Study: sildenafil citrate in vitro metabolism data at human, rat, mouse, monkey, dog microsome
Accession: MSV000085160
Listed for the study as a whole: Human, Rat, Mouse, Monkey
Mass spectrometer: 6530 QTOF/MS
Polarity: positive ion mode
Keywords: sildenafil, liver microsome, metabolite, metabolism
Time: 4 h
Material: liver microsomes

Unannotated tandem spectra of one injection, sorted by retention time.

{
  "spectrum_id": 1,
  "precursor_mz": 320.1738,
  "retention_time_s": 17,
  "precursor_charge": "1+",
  "m_z": [139.0648, 139.9200, 140.9584, 143.9230, 144.9169, 146.0290, 154.9915, 164.0480, 171.0628, 172.9303, 173.0130, 176.9584, 180.9161, 183.1344, 186.9099, 188.0437, 189.0550, 202.9081, 211.1656, 238.1861, 242.0583, 266.2581, 283.7111, 298.8968, 305.9516],
  "ab": [1732, 1961, 7187, 4191, 6894, 5151, 9999, 962, 1942, 1230, 922, 7914, 7143, 1096, 2446, 3435, 2470, 7260, 1728, 1076, 3269, 968, 972, 1048, 1177]
}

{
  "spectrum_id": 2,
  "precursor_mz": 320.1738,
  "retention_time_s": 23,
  "m_z": [100.0487, 115.0678, 123.9032, 125.9315, 128.8712, 128.9429, 130.9541, 132.9537, 133.0103, 140.9031, 140.9502, 144.9132, 145.1055, 145.1407, 147.0505, 148.9031, 156.8904, 162.1181, 164.8820, 171.9499, 177.0608, 177.9154, 188.9233, 191.1390, 198.9402, 202.9019, 217.0455, 263.8475],
  "ab": [2256, 1603, 1266, 1656, 1656, 4094, 1388, 9999, 1975, 2024, 2824, 4921, 3886, 1181, 3276, 3149, 3903, 978, 5351, 1083, 1076, 1011, 3132, 3318, 3652, 4675, 1539, 1006]
}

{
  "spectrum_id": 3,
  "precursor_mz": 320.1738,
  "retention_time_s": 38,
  "m_z": [105.0856, 112.9660, 113.9684, 114.9644, 115.0566, 125.0695, 126.1297, 130.9378, 136.0540, 140.9573, 143.9998, 144.9163, 146.0584, 156.9592, 157.9555, 160.9590, 181.9259, 189.9256, 191.0668, 198.9346, 198.9956, 202.9137, 202.9759, 207.0901, 221.8191, 226.0090, 229.1654, 266.2581, 276.2804],
  "ab": [848, 845, 3540, 4375, 1238, 3540, 701, 1543, 2978, 4521, 4043, 3100, 3532, 3484, 2693, 3742, 1066, 799, 2376, 1456, 953, 9999, 772, 781, 706, 737, 778, 845, 886]
}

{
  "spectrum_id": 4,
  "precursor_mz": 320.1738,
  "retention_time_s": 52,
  "m_z": [101.0260, 101.9466, 115.0356, 117.9975, 121.0623, 125.1669, 130.9548, 130.9826, 132.9184, 138.9191, 139.0256, 139.1799, 140.9631, 146.9668, 149.8424, 156.9531, 160.9268, 161.0990, 167.0306, 170.9163, 177.9137, 183.9282, 187.9022, 189.0579, 198.9420, 202.9026, 217.0587, 218.8152],
  "ab": [1003, 1897, 5849, 1334, 4038, 1437, 2871, 4848, 1058, 1605, 1500, 1678, 2561, 3322, 2447, 5009, 6943, 1323, 3088, 9999, 4260, 1588, 4863, 4087, 823, 7323, 1014, 1001]
}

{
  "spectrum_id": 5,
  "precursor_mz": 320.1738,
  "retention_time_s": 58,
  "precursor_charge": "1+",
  "m_z": [100.0471, 109.9806, 110.9872, 111.0284, 113.9628, 116.9184, 133.0283, 140.9590, 153.0490, 154.9709, 158.9039, 160.9647, 162.9427, 165.0157, 166.0544, 170.9444, 173.0056, 183.9073, 188.9083, 209.0382, 217.0750, 226.0047, 227.8003, 254.7514, 259.7507, 263.3208, 292.8693],
  "ab": [9999, 961, 1034, 753, 2707, 1440, 3003, 4587, 3718, 1798, 2614, 4599, 1915, 763, 7192, 1027, 2932, 662, 895, 756, 1378, 685, 1034, 872, 684, 1391, 961]
}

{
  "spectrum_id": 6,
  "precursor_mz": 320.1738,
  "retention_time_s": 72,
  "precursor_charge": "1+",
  "m_z": [100.0425, 101.0079, 110.0681, 112.8946, 118.0359, 122.9445, 129.0993, 130.9128, 132.9798, 146.0431, 146.9021, 149.0616, 160.8979, 160.9402, 164.1142, 173.0232, 174.9701, 179.8963, 185.9774, 187.9735, 202.9148, 228.1526, 243.1153, 245.0401, 272.9791, 304.8513],
  "ab": [1520, 1260, 7182, 2248, 3188, 4975, 1157, 1561, 649, 2174, 2583, 848, 1642, 3398, 619, 958, 831, 2739, 3283, 1254, 9999, 616, 612, 2805, 683, 685]
}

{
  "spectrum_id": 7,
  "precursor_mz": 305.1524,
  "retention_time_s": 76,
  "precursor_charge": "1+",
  "m_z": [100.9640, 101.9614, 112.9584, 113.9811, 114.8995, 114.9931, 116.9703, 116.9999, 120.9973, 122.9372, 125.9831, 126.9484, 127.9967, 128.9919, 135.8981, 138.9882, 143.0149, 143.9152, 144.9182, 145.0230, 147.0477, 152.9960, 155.0139, 156.0258, 156.9717, 157.0361, 159.0181, 160.9075, 161.0213, 170.0371, 173.0340, 174.0196, 176.1216, 183.0440, 185.0345, 294.2518],
  "ab": [1821, 5063, 1427, 6928, 4135, 4504, 1481, 1627, 4128, 9999, 6567, 1326, 6484, 9149, 723, 3659, 1449, 3071, 3134, 2614, 845, 5253, 2229, 1748, 2441, 5087, 2403, 2070, 2527, 1559, 1533, 1742, 1359, 4733, 5541, 740]
}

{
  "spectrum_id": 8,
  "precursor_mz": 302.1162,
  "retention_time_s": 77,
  "m_z": [100.1119, 101.9684, 109.0678, 109.9616, 116.9941, 118.9151, 122.9827, 125.9820, 128.8794, 128.9957, 131.0094, 131.9702, 137.9801, 138.9298, 140.9930, 143.0087, 144.0204, 145.0302, 148.9980, 149.9887, 150.9860, 151.9968, 156.9599, 157.0365, 177.0325, 183.0378, 184.9096, 187.0341, 189.0387, 189.9809, 192.1225, 225.0733, 226.9174, 254.8482, 262.9550, 266.1620],
  "ab": [3154, 2425, 4990, 7958, 2871, 2575, 4658, 2213, 4314, 9999, 7904, 7055, 5371, 1772, 6240, 4262, 3559, 2654, 3606, 1776, 1649, 3161, 5073, 3642, 6860, 3244, 3781, 3110, 4770, 1649, 3381, 4443, 2279, 2296, 1709, 6020]
}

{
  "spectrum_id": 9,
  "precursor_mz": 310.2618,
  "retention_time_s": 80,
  "m_z": [103.9349, 106.9715, 107.0104, 110.0975, 112.0756, 112.1044, 112.8997, 113.0866, 113.1094, 116.9639, 122.0629, 122.9668, 124.9583, 130.9521, 137.9660, 138.9647, 139.0799, 139.9162, 140.1125, 140.9458, 146.9891, 152.9085, 153.9088, 160.9009, 162.9015, 164.9267, 168.9844, 178.9560, 179.0225, 184.9055, 193.8809, 204.8185, 210.8871, 213.8612, 222.1103, 272.1671],
  "ab": [2573, 2685, 3720, 2881, 3174, 1291, 1293, 6342, 4121, 2849, 2206, 2517, 3852, 1819, 873, 2201, 9999, 4453, 967, 1997, 1586, 1340, 2248, 1993, 1160, 926, 840, 1775, 2309, 2868, 3784, 3752, 2013, 3298, 712, 692]
}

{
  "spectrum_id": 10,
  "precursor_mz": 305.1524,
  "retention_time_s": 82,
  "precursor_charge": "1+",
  "m_z": [102.9455, 102.9719, 103.9636, 112.9842, 116.9031, 116.9647, 123.0826, 126.9888, 127.9763, 128.0022, 128.9454, 130.0007, 130.1136, 131.0104, 134.8813, 137.9829, 139.0749, 143.0112, 143.0721, 144.9143, 145.0179, 152.0062, 152.0913, 154.0187, 156.8910, 157.8668, 170.8697, 172.0425, 181.0333, 184.0399, 186.0595, 193.0461, 198.0485, 200.9126, 203.8760, 231.8325],
  "ab": [5112, 2910, 4453, 2776, 2317, 1881, 1955, 2593, 3103, 4182, 1638, 2033, 3000, 3728, 5986, 9999, 1799, 1708, 2717, 2031, 5195, 4355, 2278, 6279, 2697, 3532, 2158, 2423, 2212, 2527, 2717, 1633, 6713, 4467, 3320, 3994]
}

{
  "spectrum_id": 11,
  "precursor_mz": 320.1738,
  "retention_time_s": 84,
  "m_z": [104.9944, 105.0250, 106.9868, 110.0562, 112.1152, 114.8761, 118.0873, 120.9748, 140.9555, 141.0613, 143.0513, 143.9075, 148.8410, 151.8542, 153.9544, 154.1231, 157.9086, 158.0898, 158.9631, 163.8326, 176.8705, 180.7821, 200.0487, 200.9210, 202.9112, 205.8148, 227.1889, 250.7848, 256.8409, 265.8161, 267.2395, 280.8013, 285.0157, 293.0804, 298.2311],
  "ab": [5551, 1671, 2077, 7441, 5283, 9999, 8232, 4753, 1468, 4938, 2224, 928, 2842, 5659, 3003, 2489, 6591, 931, 3571, 2627, 1649, 919, 8007, 2026, 3039, 4306, 4277, 2259, 1489, 2148, 843, 2995, 1008, 865, 846]
}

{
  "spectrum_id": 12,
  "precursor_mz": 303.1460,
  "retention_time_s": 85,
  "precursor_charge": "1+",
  "m_z": [100.1137, 100.9277, 100.9658, 101.9870, 110.0735, 112.9590, 112.9888, 113.9802, 116.9939, 126.9799, 128.0002, 128.8743, 128.9978, 129.8828, 130.0029, 131.0004, 143.0138, 144.0174, 145.0250, 150.9757, 152.0029, 154.0177, 155.0115, 157.0269, 164.9931, 167.0150, 169.0328, 171.0566, 171.9220, 172.0421, 181.0320, 183.0377, 184.0479, 185.0362, 220.0423, 222.0519],
  "ab": [773, 1310, 1872, 2101, 1317, 897, 1720, 1058, 2429, 1103, 4465, 803, 9999, 997, 730, 1474, 4323, 1075, 1437, 978, 934, 2462, 3488, 2561, 1204, 960, 1832, 1018, 986, 1523, 1620, 3144, 1705, 1267, 961, 884]
}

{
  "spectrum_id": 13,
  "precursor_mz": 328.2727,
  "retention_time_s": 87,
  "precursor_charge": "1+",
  "m_z": [100.8985, 105.0347, 110.0707, 110.9516, 112.1161, 112.8990, 114.0003, 121.1013, 122.0562, 128.8727, 129.9651, 130.8705, 135.0388, 136.0601, 136.0883, 139.0864, 140.9112, 140.9933, 141.9085, 152.9049, 154.8866, 156.8719, 158.8676, 164.1135, 171.8658, 172.8628, 176.8734, 178.9633, 179.0056, 181.8658, 191.0940, 208.1375, 212.0930, 272.0013, 292.8532, 313.8556],
  "ab": [1087, 1411, 6342, 2915, 1220, 3913, 2314, 1804, 1659, 8549, 1276, 3091, 3571, 2512, 2600, 6191, 9999, 1594, 1597, 2395, 1355, 2049, 3161, 1022, 3664, 2927, 7006, 1423, 2768, 1575, 1097, 4785, 4392, 1837, 1427, 895]
}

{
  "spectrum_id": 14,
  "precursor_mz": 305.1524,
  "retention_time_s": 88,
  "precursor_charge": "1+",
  "m_z": [101.9834, 102.9802, 103.9817, 105.9806, 114.9803, 115.9935, 116.9927, 125.9826, 126.9821, 127.9956, 128.9964, 129.9925, 130.9950, 132.0182, 133.0093, 140.9985, 142.0044, 143.0134, 145.0244, 146.0285, 147.0206, 148.0189, 152.0023, 153.0030, 154.0096, 155.0116, 156.0125, 157.0257, 166.9922, 172.8598, 181.0244, 183.0422, 184.0529, 185.0467, 186.0608, 211.0619],
  "ab": [2614, 1620, 3286, 1228, 1654, 2470, 4753, 4406, 5473, 2162, 9999, 1451, 6713, 2229, 2242, 4755, 2282, 7968, 4589, 1361, 3242, 1328, 7406, 4668, 3955, 2049, 1620, 9096, 1766, 1864, 1211, 9267, 2732, 4001, 2496, 1166]
}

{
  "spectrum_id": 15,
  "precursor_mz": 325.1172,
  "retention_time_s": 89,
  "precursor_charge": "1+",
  "m_z": [101.9496, 103.0557, 112.8948, 121.0441, 121.0830, 124.0747, 126.9939, 136.8719, 139.0875, 142.0854, 148.9158, 150.0839, 151.9096, 153.1071, 154.8726, 157.8392, 158.8719, 162.0657, 176.1068, 177.0903, 308.6992, 309.8028, 311.8053],
  "ab": [1423, 1781, 1308, 6015, 825, 3598, 3281, 876, 9999, 1335, 1960, 3125, 4631, 1016, 3420, 788, 2734, 4011, 2422, 859, 2221, 1535, 7304]
}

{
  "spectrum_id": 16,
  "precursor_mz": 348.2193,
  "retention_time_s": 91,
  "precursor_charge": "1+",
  "m_z": [110.0931, 112.8963, 114.8895, 121.0410, 126.9269, 184.9021, 185.0637, 193.1367, 231.2249, 234.9894, 238.1734, 243.2695, 245.0991, 253.2690, 255.2854, 256.2429, 289.7242, 298.7850],
  "ab": [1904, 8983, 1168, 887, 2424, 9999, 813, 5224, 803, 1174, 1313, 845, 975, 732, 746, 751, 1227, 884]
}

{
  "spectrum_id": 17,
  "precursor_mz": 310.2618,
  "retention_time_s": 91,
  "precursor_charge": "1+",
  "m_z": [110.0631, 112.1155, 113.1137, 122.0561, 125.0875, 130.9033, 139.0871, 139.1463, 141.0946, 181.1337],
  "ab": [1725, 6147, 679, 2142, 1452, 1282, 9999, 802, 560, 1571]
}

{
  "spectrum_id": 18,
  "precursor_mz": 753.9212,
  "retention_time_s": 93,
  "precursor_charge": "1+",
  "m_z": [156.8881, 158.8884, 174.8974, 176.8936, 196.8773, 212.8548, 214.8488, 228.9084, 250.0954, 254.8652, 270.9185, 274.8104, 288.9311, 289.9273, 292.8179, 294.8239, 314.7975, 350.0051, 350.8841, 368.8924, 370.8312, 388.8383, 390.8489, 405.9783, 406.8488, 406.9808, 407.9767, 408.8572, 423.9904, 424.9861, 486.9507, 523.8923, 525.8819, 541.9019, 543.9236, 660.5436],
  "ab": [9408, 1961, 9999, 1384, 1027, 9633, 2270, 1333, 1777, 2383, 2893, 3759, 5932, 1095, 2656, 822, 1307, 1083, 759, 1112, 1203, 3674, 1044, 8944, 4365, 1081, 1040, 814, 6586, 2416, 983, 2442, 1442, 4780, 870, 1011]
}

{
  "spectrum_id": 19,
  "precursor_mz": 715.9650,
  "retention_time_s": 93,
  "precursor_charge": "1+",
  "m_z": [156.8846, 158.8847, 174.8958, 196.8854, 212.8536, 214.8508, 228.9064, 232.0853, 236.8538, 238.8527, 238.8827, 250.0962, 250.8042, 252.9021, 254.8620, 270.9202, 272.9161, 288.9251, 290.9283, 296.8258, 320.8778, 350.8942, 352.7471, 368.8965, 369.9059, 370.8968, 386.9090, 387.9629, 405.9747, 407.9717, 423.9918, 470.6866, 485.9338, 486.6542, 487.9594, 503.9486],
  "ab": [6367, 1599, 5786, 1119, 5414, 3042, 2036, 1075, 2568, 1011, 831, 1186, 942, 4209, 1844, 2632, 1410, 3347, 1329, 976, 1313, 2805, 1374, 9999, 944, 2322, 1442, 3781, 1930, 1808, 875, 1119, 1329, 853, 844, 1409]
}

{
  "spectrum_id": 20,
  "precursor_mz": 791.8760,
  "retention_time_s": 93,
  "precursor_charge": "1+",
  "m_z": [156.8853, 158.8835, 174.8973, 198.8986, 212.8539, 214.8510, 252.9017, 254.8777, 256.8601, 270.9167, 274.7980, 288.9295, 292.8225, 330.7721, 334.8203, 388.8451, 405.9741, 406.8580, 423.9849, 424.9904, 425.9879, 461.9319, 463.9268, 523.9014, 528.6477, 541.9052, 542.9111, 543.9087, 583.9200, 604.5498, 613.9333, 637.9354, 638.9389, 639.9144, 655.9420, 673.9390],
  "ab": [9999, 1236, 3664, 1074, 5380, 3081, 1404, 1053, 656, 1891, 1910, 1260, 1238, 1148, 665, 669, 3425, 684, 5502, 2527, 1659, 1760, 720, 1843, 695, 6044, 1672, 1165, 2624, 626, 709, 5742, 949, 842, 1071, 707]
}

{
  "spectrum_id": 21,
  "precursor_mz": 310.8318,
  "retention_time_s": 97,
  "m_z": [103.1285, 106.9174, 111.8681, 122.8358, 128.1087, 157.0436, 161.1102, 194.7675, 212.8511, 235.0870],
  "ab": [1520, 1006, 1104, 2114, 1190, 1002, 1371, 1115, 9999, 1002]
}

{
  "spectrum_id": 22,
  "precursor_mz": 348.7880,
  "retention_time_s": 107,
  "m_z": [104.8516, 113.9314, 126.1184, 133.1364, 168.9673, 174.0952, 175.2072, 180.1063, 192.0193, 212.8518, 214.8458, 224.1840, 224.8380, 268.7766, 325.2508, 335.1634],
  "ab": [470, 881, 660, 502, 435, 434, 489, 1776, 435, 9999, 2174, 435, 457, 438, 543, 444]
}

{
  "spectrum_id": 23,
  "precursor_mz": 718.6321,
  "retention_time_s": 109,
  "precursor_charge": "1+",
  "m_z": [174.8949, 212.8535, 214.8532, 330.7761, 332.7772, 348.7868, 368.7304, 448.6957, 450.7012],
  "ab": [1036, 9999, 2951, 6318, 2380, 443, 981, 1722, 727]
}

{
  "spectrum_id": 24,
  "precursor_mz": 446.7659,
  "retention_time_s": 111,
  "m_z": [174.8992, 212.8533, 214.8508],
  "ab": [1027, 9999, 1826]
}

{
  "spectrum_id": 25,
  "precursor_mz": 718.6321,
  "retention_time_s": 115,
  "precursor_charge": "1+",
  "m_z": [212.8529, 214.8495, 330.7793, 332.7708, 348.7859, 354.7454, 368.7352, 448.7020, 450.6956, 564.6145],
  "ab": [9999, 1680, 4626, 790, 711, 461, 798, 691, 564, 436]
}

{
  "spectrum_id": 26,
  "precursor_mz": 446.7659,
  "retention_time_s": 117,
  "m_z": [174.8977, 212.8537, 214.8488],
  "ab": [1232, 9999, 2058]
}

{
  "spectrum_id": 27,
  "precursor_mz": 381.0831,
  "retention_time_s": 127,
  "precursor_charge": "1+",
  "m_z": [104.1429, 130.1383, 136.0654, 169.0948, 171.1978, 174.0695, 177.9650, 188.0952, 202.9059, 202.9563, 204.9206, 204.9698, 212.8442, 214.0831, 214.8456, 220.8755, 220.9221, 236.9746, 241.0058, 254.7677, 254.7950, 286.1843, 313.0633, 339.9174, 375.3372],
  "ab": [882, 3559, 1963, 4863, 882, 3098, 3186, 1119, 9999, 2077, 1108, 1027, 6991, 1293, 2137, 1854, 7245, 3220, 873, 1981, 1723, 951, 945, 1279, 1108]
}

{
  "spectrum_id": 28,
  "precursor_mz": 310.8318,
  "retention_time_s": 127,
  "m_z": [110.0675, 117.8991, 118.9179, 120.9562, 136.9435, 139.0854, 159.1483, 168.9039, 172.9190, 184.9000, 185.0518, 191.2321, 194.9815, 200.2523, 202.9092, 210.0432, 216.1829, 258.7736, 276.1846, 280.3370],
  "ab": [9999, 876, 2632, 2946, 1367, 2636, 833, 6503, 975, 7807, 827, 1125, 780, 1383, 8075, 1277, 892, 788, 987, 920]
}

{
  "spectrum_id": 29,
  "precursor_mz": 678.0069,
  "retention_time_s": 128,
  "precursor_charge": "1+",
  "m_z": [134.9844, 136.0624, 144.0966, 174.0155, 174.8977, 205.0992, 212.8523, 216.9087, 232.0898, 232.9564, 234.1282, 250.0977, 250.9752, 282.9146, 298.8912, 312.0550, 312.9266, 312.9736, 318.9560, 328.8953, 330.0616, 330.7715, 330.9379, 332.9439, 336.9500, 348.7873, 350.0135, 352.0070, 368.0201, 410.9059, 423.9639, 447.9876, 448.6998, 465.9931, 466.6728, 545.6396],
  "ab": [1462, 1122, 891, 955, 2379, 1004, 9999, 2059, 1185, 608, 485, 1263, 660, 1235, 754, 4355, 1659, 538, 478, 462, 5458, 4397, 6137, 469, 618, 562, 2632, 585, 842, 3164, 467, 1537, 616, 1084, 840, 517]
}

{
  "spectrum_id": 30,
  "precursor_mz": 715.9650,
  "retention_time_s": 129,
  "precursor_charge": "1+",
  "m_z": [156.8864, 158.8816, 174.8968, 176.8943, 212.8529, 214.0768, 236.8531, 250.0934, 252.9081, 254.8652, 256.8601, 270.9189, 272.9171, 273.3428, 276.8430, 288.9269, 290.8616, 290.9336, 320.8669, 348.7744, 350.0089, 350.8847, 368.8977, 370.8925, 382.8219, 386.9071, 388.0430, 388.9096, 405.9748, 406.9669, 424.9833, 485.9464, 485.9942, 486.9278, 503.9508, 505.9473],
  "ab": [9999, 825, 6757, 1000, 2362, 446, 3432, 887, 3029, 2800, 1122, 3776, 544, 452, 857, 5493, 438, 1782, 481, 411, 3579, 3430, 7157, 1824, 450, 1506, 487, 584, 3496, 528, 539, 998, 610, 446, 2286, 547]
}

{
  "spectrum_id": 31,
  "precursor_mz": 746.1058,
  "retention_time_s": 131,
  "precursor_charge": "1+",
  "m_z": [108.0452, 124.0404, 136.0628, 137.0643, 138.0616, 150.0541, 178.0868, 204.0687, 222.0782, 226.0687, 276.0672, 302.0457, 303.0501, 304.0484, 320.0572, 400.0222, 477.9770, 594.0323],
  "ab": [443, 456, 3681, 527, 404, 3881, 484, 1006, 520, 659, 1413, 9999, 1665, 415, 4091, 1761, 554, 618]
}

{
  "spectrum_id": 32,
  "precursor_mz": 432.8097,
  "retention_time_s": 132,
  "m_z": [105.0413, 115.0665, 122.1145, 135.8266, 136.0618, 146.1195, 149.9245, 156.8858, 164.1172, 186.1422, 193.0940, 201.9382, 202.9148, 204.0761, 213.9235, 214.8480, 216.8999, 220.9281, 252.8075, 259.9925, 261.9704, 272.9552, 272.9982, 273.8965, 279.2037, 300.8825, 301.7881, 306.1348, 321.8441, 321.9145, 331.3285, 375.2929, 429.3174],
  "ab": [887, 597, 539, 579, 3117, 9999, 673, 5888, 2275, 1798, 586, 1382, 1172, 2148, 4223, 1074, 5351, 3027, 1450, 1715, 588, 8280, 2710, 999, 686, 1110, 573, 586, 1654, 784, 570, 784, 575]
}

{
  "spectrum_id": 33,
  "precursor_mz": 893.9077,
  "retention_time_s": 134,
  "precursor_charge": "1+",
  "m_z": [156.8857, 174.8975, 176.8948, 232.0832, 236.8580, 250.0927, 254.8673, 270.9185, 288.9313, 290.9391, 312.9282, 330.0633, 350.0092, 350.8854, 368.0208, 368.8951, 370.8933, 386.9091, 405.9714, 423.9817, 447.9799, 456.7876, 458.7477, 467.0009, 485.9436, 503.9568, 504.9362, 505.9563, 562.8906, 580.9058, 592.8069, 639.9393, 681.5768, 699.9573, 715.9673, 853.7999],
  "ab": [1695, 1222, 1765, 1031, 1111, 1224, 698, 1461, 831, 767, 1042, 1219, 961, 2846, 1942, 9999, 1112, 4611, 1276, 712, 921, 875, 768, 715, 2397, 7055, 1122, 1689, 779, 2145, 745, 865, 851, 728, 2076, 808]
}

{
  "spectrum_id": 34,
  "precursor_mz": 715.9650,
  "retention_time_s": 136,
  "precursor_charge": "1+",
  "m_z": [129.1364, 156.8874, 158.8853, 174.8962, 176.8955, 212.8515, 228.9082, 236.8568, 238.8437, 244.0767, 250.0995, 252.9059, 254.8672, 270.9232, 272.9153, 288.9308, 316.8181, 320.8750, 332.8829, 350.8938, 352.8789, 368.0150, 368.8921, 369.8952, 370.9026, 386.9084, 388.9153, 405.9739, 407.9662, 423.9720, 440.7932, 448.8586, 485.9340, 487.9713, 503.9466],
  "ab": [539, 6415, 606, 3784, 1131, 1332, 802, 1538, 1310, 444, 413, 4997, 2287, 4980, 677, 3347, 494, 2026, 1059, 2507, 585, 1980, 9999, 525, 2320, 1257, 533, 1809, 413, 536, 829, 1032, 1494, 446, 506]
}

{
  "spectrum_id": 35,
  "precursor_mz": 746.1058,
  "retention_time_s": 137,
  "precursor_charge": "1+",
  "m_z": [108.0446, 136.0643, 150.0563, 178.0855, 204.0679, 222.0881, 276.0670, 302.0444, 303.0509, 304.0552, 312.0526, 320.0546, 330.0681, 400.0231, 428.0394],
  "ab": [1186, 3315, 2671, 411, 904, 435, 770, 9999, 1777, 559, 921, 3515, 449, 1385, 445]
}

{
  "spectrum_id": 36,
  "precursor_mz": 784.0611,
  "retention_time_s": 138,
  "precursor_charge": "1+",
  "m_z": [123.0536, 150.0590, 160.0775, 174.8951, 178.0867, 179.0807, 216.9130, 238.0645, 250.0891, 274.8040, 296.0052, 302.0404, 303.0533, 312.0456, 312.9303, 330.7431, 330.9399, 331.9382, 340.0041, 340.9962, 350.0104, 353.0082, 357.0226, 368.0157, 447.9725, 452.7080, 465.9994, 467.0119, 467.9907, 508.9596, 570.6297, 588.6682, 629.7098, 631.9836, 685.8245, 749.0551],
  "ab": [1675, 4191, 1874, 2868, 6469, 2075, 2376, 1617, 2873, 5024, 2189, 2136, 2420, 2590, 8217, 2663, 8842, 1811, 7011, 1576, 9999, 2315, 1505, 2010, 2208, 1905, 2438, 1717, 3027, 1592, 1870, 1546, 2788, 1715, 3122, 1507]
}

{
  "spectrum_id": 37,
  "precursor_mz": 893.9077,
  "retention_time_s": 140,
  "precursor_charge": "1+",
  "m_z": [150.0555, 156.8823, 238.8569, 250.0929, 268.8765, 288.9253, 290.9196, 315.9993, 316.8234, 350.8900, 368.0178, 368.8952, 386.9106, 405.9620, 465.9938, 467.0084, 482.9358, 484.8328, 485.9463, 486.9276, 487.9478, 503.9456, 504.9486, 505.9667, 508.1063, 510.7973, 522.7184, 567.1185, 580.9138, 583.9313, 639.9671, 663.8899, 678.8087, 715.9600, 716.4335, 717.9631],
  "ab": [1148, 687, 897, 977, 870, 2129, 826, 1150, 667, 1991, 2712, 9999, 2964, 908, 3288, 735, 816, 901, 4289, 871, 2556, 5385, 1334, 1477, 781, 742, 702, 666, 2629, 1086, 702, 968, 693, 2095, 873, 1286]
}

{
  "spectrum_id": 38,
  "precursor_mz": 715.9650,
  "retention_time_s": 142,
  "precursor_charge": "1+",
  "m_z": [126.0550, 136.0647, 156.8856, 158.8886, 174.8946, 212.8423, 236.8537, 250.0969, 252.9090, 254.8672, 256.8878, 270.9207, 288.0466, 288.9288, 290.9276, 291.9383, 320.8716, 324.1380, 338.8488, 350.8874, 351.8910, 352.8829, 358.9518, 368.0112, 368.9030, 369.9031, 370.0270, 370.8881, 405.9755, 440.7933, 448.8654, 485.9337, 487.9522, 503.9575, 504.9499, 542.2382],
  "ab": [1239, 1014, 6684, 1540, 5605, 1211, 3772, 817, 3027, 5185, 1301, 8866, 809, 3606, 702, 685, 882, 1080, 765, 2213, 1067, 1284, 1061, 2176, 9999, 1445, 1130, 1866, 4548, 861, 810, 1277, 735, 1335, 771, 753]
}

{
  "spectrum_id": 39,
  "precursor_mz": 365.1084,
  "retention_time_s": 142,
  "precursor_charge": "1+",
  "m_z": [108.0490, 118.9145, 120.0469, 120.0796, 133.9035, 136.0586, 137.0633, 152.0319, 157.0921, 179.0063, 179.0891, 184.8935, 186.9122, 198.8921, 200.9043, 202.9087, 203.9303, 220.9171, 222.8071, 227.8607, 227.9321, 228.8993, 228.9280, 232.8798, 240.9910, 270.8829, 271.9232, 293.8186, 294.8031, 297.8795, 359.1036],
  "ab": [1095, 5971, 3403, 2402, 1373, 2986, 1582, 1075, 1194, 3708, 500, 1505, 6108, 2346, 3767, 9999, 716, 9687, 901, 3130, 575, 1420, 1234, 1135, 582, 4187, 1108, 3164, 731, 3562, 489]
}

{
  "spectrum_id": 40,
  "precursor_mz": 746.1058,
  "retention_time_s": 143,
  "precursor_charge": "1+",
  "m_z": [108.0449, 136.0629, 150.0571, 178.0839, 204.0663, 222.0757, 276.0662, 302.0451, 303.0514, 312.0507, 320.0562, 321.0566, 330.0681, 400.0263, 410.0288, 594.0250],
  "ab": [1830, 3720, 2571, 1019, 588, 591, 1034, 9999, 884, 744, 2322, 561, 523, 768, 690, 565]
}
